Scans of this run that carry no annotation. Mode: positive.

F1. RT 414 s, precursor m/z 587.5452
#	mz	I
1	80.947	12
2	107.967	10
3	115.963	8
4	121.066	12
5	124.085	9
6	158.949	12
7	176.063	12
8	216.925	10
9	226.943	7
10	276.952	11
11	288.836	16
12	299.136	31
13	300.129	13
14	302.818	7
15	305.201	8
16	308.822	8
17	308.967	16
18	366.782	15
19	386.795	7
20	423.841	10
21	484.102	8
22	497.694	8
23	508.468	7
24	521.965	10
25	522.997	13
26	585.381	18
27	585.523	26
28	587.553	100

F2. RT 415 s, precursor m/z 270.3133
#	mz	I
1	80.940	8
2	270.316	100

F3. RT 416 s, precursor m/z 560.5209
#	mz	I
1	80.948	22
2	97.066	21
3	101.070	20
4	140.907	10
5	164.926	23
6	172.834	25
7	190.975	25
8	198.866	12
9	225.878	20
10	250.215	20
11	278.236	17
12	282.281	20
13	310.303	20
14	316.029	20
15	317.761	19
16	331.126	20
17	334.988	13
18	338.984	16
19	345.967	14
20	360.142	22
21	376.822	22
22	389.886	16
23	476.991	13
24	501.345	11
25	532.354	10
26	540.491	20
27	558.451	12
28	560.521	100

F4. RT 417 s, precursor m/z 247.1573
#	mz	I
1	80.950	7
2	82.949	9
3	90.977	7
4	118.973	8
5	124.087	100
6	125.087	7
7	148.091	5
8	176.849	7
9	181.968	8
10	189.114	7
11	205.987	4
12	206.141	16
13	231.096	9

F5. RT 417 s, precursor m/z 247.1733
#	mz	I
1	80.949	17
2	83.061	7
3	100.115	5
4	124.087	100
5	125.088	12
6	148.087	5
7	165.115	6
8	189.118	3
9	190.094	2
10	207.148	3
11	217.884	2
12	222.980	3
13	241.877	3
14	247.174	5

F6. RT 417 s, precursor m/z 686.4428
#	mz	I
1	115.965	7
2	254.813	7
3	255.979	7
4	265.140	6
5	273.710	5
6	281.839	5
7	284.813	8
8	290.847	6
9	295.085	7
10	311.289	5
11	319.223	6
12	326.128	7
13	358.928	6
14	388.998	9
15	440.829	7
16	457.315	7
17	459.147	8
18	517.303	10
19	518.990	10
20	519.118	5
21	519.265	5
22	550.825	5
23	618.255	6
24	642.180	5
25	644.516	7
26	683.443	9
27	684.504	7
28	686.444	100

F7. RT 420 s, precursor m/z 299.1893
#	mz	I
1	82.950	9
2	170.148	7
3	185.885	7
4	223.128	6
5	255.137	12
6	283.175	9
7	299.185	100

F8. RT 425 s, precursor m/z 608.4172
#	mz	I
1	82.946	7
2	178.882	7
3	189.897	6
4	227.106	7
5	246.941	8
6	266.920	7
7	295.114	8
8	302.805	7
9	311.087	6
10	347.271	7
11	378.957	7
12	419.096	7
13	425.028	7
14	438.924	8
15	451.279	8
16	481.944	7
17	494.027	8
18	524.991	6
19	533.267	8
20	544.790	8
21	549.550	6
22	550.919	6
23	577.399	7
24	604.947	8
25	605.515	8
26	606.464	6
27	606.674	14
28	608.417	100

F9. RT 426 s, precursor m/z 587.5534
#	mz	I
1	90.978	9
2	101.072	13
3	107.969	9
4	134.087	13
5	154.042	10
6	175.035	9
7	177.090	8
8	212.008	10
9	213.989	9
10	226.953	10
11	256.824	7
12	291.868	9
13	294.867	8
14	299.142	20
15	300.139	7
16	301.102	17
17	333.242	11
18	352.900	11
19	377.000	8
20	390.183	10
21	402.340	8
22	464.975	8
23	503.699	10
24	531.492	18
25	555.440	10
26	566.442	9
27	585.525	13
28	587.546	100

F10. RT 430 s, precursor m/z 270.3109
#	mz	I
1	80.947	12
2	82.944	8
3	132.986	11
4	134.018	6
5	142.161	5
6	171.058	8
7	186.222	6
8	190.968	8
9	226.248	5
10	270.315	100

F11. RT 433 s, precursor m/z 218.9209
#	mz	I
1	80.949	58
2	82.945	100
3	90.953	9
4	90.977	17
5	97.069	7
6	98.959	6
7	108.983	6
8	134.021	12
9	135.928	32
10	137.922	6
11	153.936	12
12	158.980	10
13	161.206	6
14	174.096	4
15	175.000	12
16	176.950	13
17	178.935	8
18	184.892	7
19	184.973	7
20	197.969	10
21	200.929	7
22	217.104	22

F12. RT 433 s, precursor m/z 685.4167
#	mz	I
1	148.934	61
2	218.917	57
3	226.942	73
4	269.010	86
5	271.105	69
6	299.991	78
7	306.809	71
8	308.929	71
9	315.866	67
10	330.941	71
11	349.827	59
12	393.996	67
13	401.019	69
14	410.762	75
15	429.773	82
16	445.193	67
17	467.234	55
18	498.737	75
19	508.720	57
20	514.945	57
21	515.294	71
22	518.748	84
23	518.961	71
24	602.788	57
25	652.262	100
26	659.007	75
27	665.339	65
28	668.495	61

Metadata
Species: Homo sapiens
Instrument: maXis
Preparation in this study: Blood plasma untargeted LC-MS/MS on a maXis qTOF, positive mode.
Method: LC-MS/MS positive mode maXis
Clinical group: before antibiotics
Time: 030 min after dosing
Treatment: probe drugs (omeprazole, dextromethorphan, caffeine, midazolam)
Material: blood plasma
Title: INN - Drug Metabolism Blood
